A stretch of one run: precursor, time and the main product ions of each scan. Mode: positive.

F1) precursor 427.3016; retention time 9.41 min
    90.9746: 21%
    135.1141: 11%
    226.9525: 32%
    295.1462: 11%
    319.1789: 9%
    367.2145: 16%
    425.2175: 14%
    425.2987: 15%
    425.3374: 11%
    427.3079: 100%

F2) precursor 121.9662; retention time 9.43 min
    107.0612: 19%
    107.8753: 14%
    121.9673: 100%

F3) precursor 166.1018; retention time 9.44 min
    80.0481: 1%
    82.0219: 1%
    123.0849: 2%
    124.0875: 58%
    125.0659: 2%
    125.0922: 3%
    148.0884: 7%
    150.0681: 2%
    151.0110: 2%
    166.0986: 100%

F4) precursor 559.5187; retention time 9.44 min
    87.0467: 10%
    100.1126: 8%
    148.0086: 9%
    226.9431: 11%
    254.9791: 8%
    556.2717: 10%
    557.2853: 10%
    557.4396: 10%
    557.4833: 8%
    559.5184: 100%

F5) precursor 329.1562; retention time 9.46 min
    90.9766: 28%
    123.0627: 17%
    137.0603: 15%
    158.9649: 32%
    183.0637: 18%
    195.9717: 13%
    207.1196: 22%
    267.0919: 11%
    283.1577: 15%
    329.1576: 100%

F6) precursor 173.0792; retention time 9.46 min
    114.0526: 7%
    130.0613: 34%
    145.0299: 8%
    159.1038: 6%
    173.0806: 100%

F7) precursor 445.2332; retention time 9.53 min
    101.0698: 7%
    218.0858: 6%
    243.9440: 5%
    295.1508: 6%
    331.9479: 9%
    399.2328: 11%
    443.2255: 19%
    443.2919: 9%
    443.3343: 51%
    445.2382: 100%

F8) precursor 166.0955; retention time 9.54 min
    84.0451: 2%
    85.0368: 2%
    107.0574: 2%
    108.0559: 1%
    124.0873: 59%
    125.0865: 4%
    148.0861: 5%
    166.0980: 100%

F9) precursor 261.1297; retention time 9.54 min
    83.0841: 9%
    87.9779: 10%
    90.9754: 13%
    126.0244: 24%
    148.0056: 16%
    175.1236: 7%
    218.1294: 8%
    220.1086: 5%
    244.0729: 10%
    261.1289: 100%

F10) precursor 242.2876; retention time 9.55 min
    85.0981: 11%
    90.9783: 11%
    107.9703: 18%
    119.0911: 7%
    162.1073: 6%
    195.9627: 10%
    196.9748: 7%
    200.0963: 6%
    202.1521: 7%
    242.2862: 100%

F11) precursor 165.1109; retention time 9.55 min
    106.0290: 3%
    109.0778: 4%
    121.0904: 3%
    123.0912: 6%
    124.0879: 100%
    137.0707: 3%
    148.0630: 3%
    148.0900: 8%
    149.0902: 3%
    165.1131: 39%

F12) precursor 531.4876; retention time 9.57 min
    90.9772: 9%
    158.9647: 4%
    211.8916: 4%
    226.9524: 38%
    259.0125: 4%
    296.7484: 4%
    325.0250: 4%
    327.0033: 4%
    392.9943: 4%
    531.4868: 100%

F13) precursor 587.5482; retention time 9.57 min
    170.0329: 5%
    195.9749: 6%
    235.9646: 7%
    386.9619: 5%
    474.3054: 5%
    584.3849: 9%
    584.7219: 8%
    585.3600: 7%
    585.4560: 5%
    587.5483: 100%

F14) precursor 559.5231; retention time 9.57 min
    87.0472: 15%
    158.9657: 19%
    226.9495: 12%
    235.1347: 8%
    267.2745: 9%
    306.1570: 8%
    385.1491: 9%
    399.2318: 8%
    515.3240: 13%
    559.5233: 100%

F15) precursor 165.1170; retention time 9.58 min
    84.0420: 5%
    107.0597: 7%
    108.0569: 3%
    122.0286: 5%
    123.0921: 6%
    124.0615: 4%
    124.0874: 100%
    125.0693: 8%
    125.1104: 4%
    148.0863: 10%

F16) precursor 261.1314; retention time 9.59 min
    90.9780: 15%
    91.9780: 6%
    126.0264: 17%
    149.0551: 5%
    160.0944: 20%
    191.1051: 5%
    198.1059: 7%
    204.1044: 5%
    228.1580: 5%
    261.1302: 100%

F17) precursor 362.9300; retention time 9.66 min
    90.9771: 56%
    158.9641: 49%
    170.0296: 13%
    213.0241: 7%
    226.9513: 100%
    231.9495: 9%
    295.8994: 10%
    361.1399: 9%
    361.1982: 11%
    361.2361: 8%

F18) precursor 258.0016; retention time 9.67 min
    87.9769: 18%
    90.9774: 100%
    104.0072: 25%
    105.0036: 17%
    121.1048: 9%
    147.0158: 14%
    190.0144: 12%
    190.9711: 11%
    216.1007: 8%
    256.2564: 12%

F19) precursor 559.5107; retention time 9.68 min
    181.1751: 10%
    217.0854: 12%
    226.9592: 28%
    234.0938: 9%
    352.9035: 8%
    556.5308: 17%
    556.8904: 11%
    557.3730: 22%
    557.4478: 9%
    559.5184: 100%

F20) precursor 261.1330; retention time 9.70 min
    90.9781: 3%
    107.9680: 4%
    125.9990: 5%
    126.0289: 26%
    163.0992: 3%
    179.1043: 4%
    217.1293: 4%
    259.1652: 7%
    261.1317: 100%

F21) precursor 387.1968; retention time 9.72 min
    125.1414: 7%
    132.9987: 5%
    135.0034: 6%
    148.0092: 9%
    168.0444: 8%
    175.0398: 6%
    193.0748: 7%
    197.0718: 9%
    385.2590: 34%
    387.2013: 100%

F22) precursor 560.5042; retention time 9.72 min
    90.9743: 51%
    132.9870: 32%
    183.0630: 44%
    226.9504: 100%
    350.0495: 30%
    465.8493: 30%
    499.3393: 31%
    518.9687: 37%
    557.5126: 39%
    558.5009: 47%

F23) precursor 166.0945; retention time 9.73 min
    84.0465: 3%
    107.0594: 2%
    112.1179: 2%
    122.0630: 2%
    123.0957: 3%
    124.0879: 70%
    125.0726: 3%
    125.0907: 6%
    148.0880: 4%
    166.0976: 100%

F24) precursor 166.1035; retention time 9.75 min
    107.0611: 7%
    123.0915: 3%
    124.0879: 100%
    125.0767: 8%
    126.1222: 2%
    148.0863: 3%
    149.0763: 5%
    150.0655: 3%

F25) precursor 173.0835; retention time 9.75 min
    87.0470: 8%
    104.0103: 5%
    104.9954: 5%
    115.0566: 6%
    131.0633: 6%
    147.0945: 5%
    157.0886: 5%
    173.0800: 100%

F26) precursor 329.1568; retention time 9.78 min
    80.9494: 7%
    90.9760: 35%
    123.0463: 10%
    148.0064: 8%
    158.9699: 18%
    207.1270: 25%
    283.1608: 7%
    327.1406: 11%
    327.2102: 13%
    329.1596: 100%

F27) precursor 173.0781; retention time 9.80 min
    130.0632: 15%
    173.0804: 100%

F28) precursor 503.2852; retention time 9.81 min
    185.8082: 9%
    195.0952: 7%
    233.0290: 10%
    261.7579: 9%
    357.1913: 7%
    399.2420: 10%
    421.1308: 7%
    457.2834: 13%
    501.3392: 28%
    503.2844: 100%

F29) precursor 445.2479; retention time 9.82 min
    107.9678: 21%
    195.9784: 28%
    235.1414: 21%
    255.0606: 20%
    295.1844: 19%
    331.9467: 27%
    369.1493: 16%
    399.2265: 22%
    443.2576: 38%
    443.3384: 100%

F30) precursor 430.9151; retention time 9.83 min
    90.9779: 23%
    158.9678: 39%
    184.8929: 12%
    226.8960: 12%
    226.9547: 100%
    297.1358: 23%
    375.3261: 12%
    428.3012: 61%
    429.2872: 35%
    429.3287: 27%

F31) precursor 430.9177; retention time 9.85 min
    90.9762: 21%
    158.9636: 19%
    226.9072: 4%
    226.9523: 100%
    228.9557: 8%
    266.9857: 4%
    355.0868: 5%
    428.2621: 5%
    428.2970: 5%
    429.2849: 22%

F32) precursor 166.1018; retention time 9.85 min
    84.0459: 5%
    107.0600: 4%
    123.0746: 3%
    124.0879: 100%
    125.0860: 15%
    125.1073: 3%
    126.0755: 4%
    148.0529: 3%
    148.0854: 6%
    166.0983: 94%

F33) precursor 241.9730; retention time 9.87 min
    87.9768: 85%
    90.9775: 100%
    107.9650: 44%
    118.0884: 42%
    173.9810: 32%
    175.9516: 78%
    181.1071: 58%
    188.1135: 41%
    196.9642: 46%
    213.9874: 53%

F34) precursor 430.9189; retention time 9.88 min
    90.9768: 33%
    158.9660: 20%
    161.0216: 15%
    211.0443: 8%
    226.9511: 97%
    228.9203: 8%
    428.3072: 51%
    429.2838: 100%
    429.3174: 39%
    429.3611: 14%

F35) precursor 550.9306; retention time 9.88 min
    158.9645: 36%
    226.9532: 71%
    235.9631: 38%
    236.9937: 42%
    243.9520: 48%
    279.1578: 36%
    280.0098: 38%
    298.3517: 100%
    327.1909: 62%
    548.5748: 63%

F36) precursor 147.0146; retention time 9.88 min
    121.9677: 13%
    122.9692: 4%
    123.9345: 4%
    123.9652: 100%
    131.0650: 3%
    132.0712: 4%
    133.9585: 6%

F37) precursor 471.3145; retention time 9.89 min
    90.9757: 30%
    139.0678: 23%
    158.9654: 26%
    191.0177: 36%
    209.0859: 21%
    226.9597: 29%
    233.0271: 100%
    343.2265: 24%
    427.2659: 40%
    469.2571: 27%

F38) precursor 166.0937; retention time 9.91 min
    81.0449: 3%
    82.0693: 3%
    84.0444: 6%
    124.0874: 100%
    125.0778: 12%
    148.0882: 7%
    149.0898: 2%
    149.1293: 3%
    151.0491: 3%
    151.1158: 2%

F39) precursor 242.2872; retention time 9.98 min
    90.9781: 19%
    107.9660: 8%
    123.1178: 5%
    136.8696: 7%
    157.1876: 5%
    158.9677: 5%
    173.9883: 6%
    175.0028: 8%
    216.1393: 6%
    242.2869: 100%

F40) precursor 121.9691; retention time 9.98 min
    83.0589: 10%
    105.0688: 8%
    106.0655: 6%
    121.9667: 100%

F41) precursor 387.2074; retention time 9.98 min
    80.9488: 30%
    90.9762: 28%
    148.0082: 31%
    168.0419: 47%
    169.0355: 64%
    191.0153: 37%
    195.1018: 41%
    341.1951: 74%
    342.0141: 29%
    385.2876: 100%

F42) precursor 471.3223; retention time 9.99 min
    148.0143: 7%
    163.0685: 6%
    179.1089: 6%
    233.0352: 10%
    295.9002: 8%
    406.2197: 6%
    408.1959: 6%
    469.2496: 8%
    469.2826: 9%
    471.3290: 100%

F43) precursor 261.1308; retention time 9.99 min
    90.9755: 19%
    107.9670: 5%
    126.0300: 18%
    147.0787: 5%
    148.0788: 5%
    165.1144: 5%
    218.1428: 10%
    240.0252: 8%
    259.0731: 5%
    261.1315: 100%

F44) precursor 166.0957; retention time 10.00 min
    84.0423: 2%
    107.0620: 3%
    124.0242: 3%
    124.0880: 94%
    125.0781: 7%
    134.0876: 2%
    148.0923: 9%
    150.0704: 2%
    166.0993: 100%

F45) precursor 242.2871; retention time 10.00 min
    85.0998: 100%
    87.9744: 33%
    100.1193: 20%
    117.0525: 21%
    123.0810: 27%
    135.0031: 41%
    136.0876: 30%
    142.1205: 45%
    175.0065: 30%
    214.1156: 27%

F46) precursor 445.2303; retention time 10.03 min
    90.9766: 16%
    195.9722: 39%
    208.9669: 14%
    301.0197: 16%
    310.9311: 14%
    331.9463: 16%
    399.2348: 35%
    399.9298: 24%
    443.2231: 34%
    443.3300: 100%

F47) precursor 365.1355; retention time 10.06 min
    80.9482: 12%
    90.9781: 45%
    158.9629: 42%
    162.9991: 10%
    181.0845: 16%
    216.1054: 10%
    226.9502: 34%
    266.9010: 8%
    363.2112: 8%
    365.1408: 100%

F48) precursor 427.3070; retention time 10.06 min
    123.0439: 18%
    164.0676: 17%
    190.0238: 24%
    226.9507: 100%
    358.0666: 18%
    395.1895: 19%
    425.1725: 28%
    425.2202: 22%
    425.2771: 22%
    425.3371: 25%

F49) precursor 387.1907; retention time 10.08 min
    169.0359: 100%
    190.0229: 72%
    191.0155: 69%
    259.0063: 59%
    316.9899: 51%
    341.1989: 75%
    371.2280: 53%
    385.1575: 45%
    385.2586: 90%
    385.2822: 91%

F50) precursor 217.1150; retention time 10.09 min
    80.9249: 17%
    80.9470: 100%
    81.9377: 15%
    82.9451: 37%
    90.9747: 54%
    148.9293: 17%
    175.1106: 17%
    176.0834: 16%
    176.1324: 27%
    200.1184: 21%

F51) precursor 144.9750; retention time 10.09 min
    121.9669: 100%
    123.9655: 6%
    131.9620: 14%
    133.9581: 2%

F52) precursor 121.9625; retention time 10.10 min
    121.9452: 5%
    121.9671: 87%
    122.0716: 16%
    122.0978: 100%

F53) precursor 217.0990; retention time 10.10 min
    80.9451: 100%
    82.9462: 42%
    90.9783: 85%
    119.0632: 29%
    123.1200: 24%
    158.0775: 23%
    162.1198: 23%
    172.0810: 30%
    173.9909: 18%
    178.1367: 20%

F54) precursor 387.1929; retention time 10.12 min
    152.0091: 28%
    168.0487: 27%
    169.0349: 26%
    190.0154: 21%
    195.9748: 27%
    322.9466: 18%
    341.1949: 35%
    342.2011: 25%
    385.1761: 24%
    385.2617: 100%

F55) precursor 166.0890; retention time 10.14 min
    84.0465: 8%
    107.0622: 4%
    115.9710: 3%
    124.0876: 100%
    125.0814: 11%
    126.0708: 2%
    135.0774: 2%
    148.0868: 5%
    149.0852: 3%
    151.0096: 2%

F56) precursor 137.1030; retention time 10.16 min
    136.0479: 9%
    136.0863: 14%
    137.0889: 19%
    137.1079: 100%

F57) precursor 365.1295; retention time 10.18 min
    90.9762: 65%
    158.9660: 100%
    193.0885: 18%
    218.0078: 10%
    226.9535: 85%
    233.0275: 19%
    298.9344: 9%
    302.0769: 9%
    363.1891: 21%
    363.2321: 13%

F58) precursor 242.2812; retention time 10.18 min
    90.9757: 89%
    107.9638: 96%
    120.0807: 66%
    133.0767: 51%
    146.0737: 60%
    152.9675: 91%
    156.1359: 55%
    187.1271: 45%
    195.9738: 100%
    229.1293: 57%

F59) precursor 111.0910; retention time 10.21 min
    82.0657: 4%
    111.0925: 100%

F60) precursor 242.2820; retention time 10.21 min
    90.9725: 9%
    96.0777: 6%
    107.9641: 6%
    172.9833: 6%
    174.9235: 5%
    175.0022: 6%
    175.0377: 6%
    194.9940: 5%
    195.9674: 12%
    242.2853: 100%

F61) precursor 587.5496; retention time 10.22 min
    99.0784: 13%
    163.0625: 12%
    189.0264: 9%
    206.1368: 9%
    263.9583: 11%
    284.9073: 9%
    300.9603: 10%
    496.8950: 14%
    585.4647: 10%
    587.5466: 100%

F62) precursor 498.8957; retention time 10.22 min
    87.0446: 13%
    121.0640: 10%
    158.9670: 36%
    226.9529: 100%
    263.9572: 11%
    362.9330: 14%
    423.7593: 11%
    496.8387: 12%
    497.2232: 16%
    497.2747: 22%

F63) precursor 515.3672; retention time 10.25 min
    90.9803: 62%
    195.9729: 77%
    226.9563: 48%
    302.0222: 35%
    379.1144: 35%
    399.9424: 53%
    497.3669: 37%
    512.5023: 47%
    513.2598: 100%
    513.4092: 39%

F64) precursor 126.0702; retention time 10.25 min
    84.0422: 26%
    108.0562: 14%
    124.0844: 15%
    126.0669: 100%

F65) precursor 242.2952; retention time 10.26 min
    87.9812: 96%
    90.9774: 53%
    107.9676: 100%
    113.1335: 51%
    124.0887: 79%
    173.9823: 37%
    174.0212: 30%
    184.8883: 30%
    189.1410: 37%
    195.9710: 49%

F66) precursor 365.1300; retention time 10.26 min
    90.9748: 87%
    105.0413: 13%
    158.9643: 86%
    181.0798: 16%
    184.8911: 25%
    226.9518: 100%
    227.9623: 17%
    235.0985: 13%
    300.0847: 13%
    306.1455: 12%

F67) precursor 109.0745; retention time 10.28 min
    108.0566: 4%
    108.0791: 15%
    109.0767: 100%

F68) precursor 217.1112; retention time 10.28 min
    80.9471: 100%
    90.9566: 21%
    90.9767: 25%
    109.0781: 17%
    148.0739: 16%
    173.9948: 19%
    175.1149: 12%
    176.1194: 17%
    191.1562: 19%

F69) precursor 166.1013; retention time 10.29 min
    83.0592: 2%
    84.0441: 3%
    107.0623: 3%
    123.0914: 3%
    124.0873: 54%
    125.0820: 7%
    137.1091: 1%
    148.0836: 4%
    151.0113: 2%
    166.0985: 100%

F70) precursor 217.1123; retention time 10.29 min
    80.9481: 100%
    82.9434: 33%
    90.9777: 76%
    104.0511: 30%
    121.0853: 37%
    124.0893: 30%
    148.9710: 37%
    174.1121: 38%

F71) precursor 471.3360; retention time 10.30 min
    101.0713: 6%
    147.9968: 7%
    159.0652: 6%
    233.0300: 9%
    234.0248: 8%
    315.1031: 7%
    337.1057: 9%
    371.1473: 7%
    469.3823: 10%
    471.3306: 100%

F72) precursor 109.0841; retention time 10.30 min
    108.0809: 10%
    108.5177: 15%
    109.0260: 9%
    109.0757: 100%

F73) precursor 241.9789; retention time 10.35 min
    143.1624: 46%
    152.9605: 60%
    162.1061: 80%
    175.0355: 54%
    176.0653: 51%
    183.0923: 80%
    185.1161: 100%
    200.1174: 60%
    202.0929: 46%
    202.1382: 83%

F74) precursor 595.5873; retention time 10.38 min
    147.0246: 13%
    195.9714: 28%
    226.9555: 29%
    263.9588: 29%
    282.2781: 14%
    331.9491: 20%
    368.9530: 30%
    386.9626: 27%
    504.9268: 100%
    593.3379: 15%

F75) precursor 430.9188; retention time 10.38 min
    90.9758: 54%
    95.0479: 8%
    158.9661: 30%
    226.9526: 100%
    255.1404: 8%
    360.6982: 7%
    428.2758: 8%
    428.3164: 12%
    429.2848: 22%
    429.3156: 13%

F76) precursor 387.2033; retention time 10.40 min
    87.9836: 7%
    168.0424: 8%
    169.0260: 5%
    190.0216: 5%
    233.0246: 7%
    341.1816: 7%
    385.1854: 12%
    385.2573: 21%
    385.2913: 15%
    387.1976: 100%

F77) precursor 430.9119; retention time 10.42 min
    90.9770: 43%
    158.9609: 22%
    170.0325: 8%
    190.0335: 7%
    226.9541: 100%
    236.9697: 12%
    303.9727: 8%
    321.2290: 8%
    428.3055: 11%
    429.2852: 51%

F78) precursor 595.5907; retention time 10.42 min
    195.9696: 23%
    226.9529: 45%
    263.9625: 46%
    331.9447: 33%
    362.9253: 24%
    368.9599: 23%
    386.9653: 21%
    436.9418: 34%
    504.9246: 100%
    505.9276: 17%

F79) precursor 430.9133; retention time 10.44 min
    90.9764: 21%
    91.9824: 5%
    158.9639: 11%
    216.9321: 10%
    218.1356: 5%
    226.9527: 100%
    227.9511: 5%
    383.2084: 6%
    428.2996: 7%
    429.2829: 37%

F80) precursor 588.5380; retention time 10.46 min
    101.0680: 6%
    158.9619: 7%
    195.9723: 15%
    238.9508: 7%
    273.7708: 6%
    314.9946: 7%
    386.9525: 8%
    443.2631: 6%
    522.9651: 7%
    588.5438: 100%

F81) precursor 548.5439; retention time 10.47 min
    90.9810: 39%
    158.9669: 43%
    190.0303: 42%
    211.0421: 44%
    226.9550: 71%
    298.3493: 56%
    317.8812: 42%
    481.2223: 39%
    546.3494: 100%
    548.5484: 57%

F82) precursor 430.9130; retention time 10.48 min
    90.9763: 27%
    95.0550: 7%
    147.0153: 8%
    158.9643: 32%
    203.0585: 9%
    226.9527: 100%
    297.0033: 6%
    428.2440: 7%
    428.3126: 16%
    429.2837: 56%

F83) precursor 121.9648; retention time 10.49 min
    90.9321: 11%
    121.9658: 100%

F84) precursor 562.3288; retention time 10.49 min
    559.3799: 8%
    559.5187: 100%
    560.3802: 3%
    560.5211: 48%
    562.3342: 3%

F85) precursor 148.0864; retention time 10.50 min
    105.0041: 4%
    108.0548: 2%
    123.9344: 4%
    123.9649: 100%
    124.9612: 4%
    133.9587: 11%
    148.0895: 16%

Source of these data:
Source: Homo sapiens
Instrument: impact
Study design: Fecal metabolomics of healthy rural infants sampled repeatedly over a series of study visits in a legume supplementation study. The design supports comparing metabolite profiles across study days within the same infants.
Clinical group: healthy
Extract: ethanol-water (9:1)
Method: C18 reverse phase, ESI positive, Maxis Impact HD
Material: feces
Time: day 24
Title: Malawi Legume Study
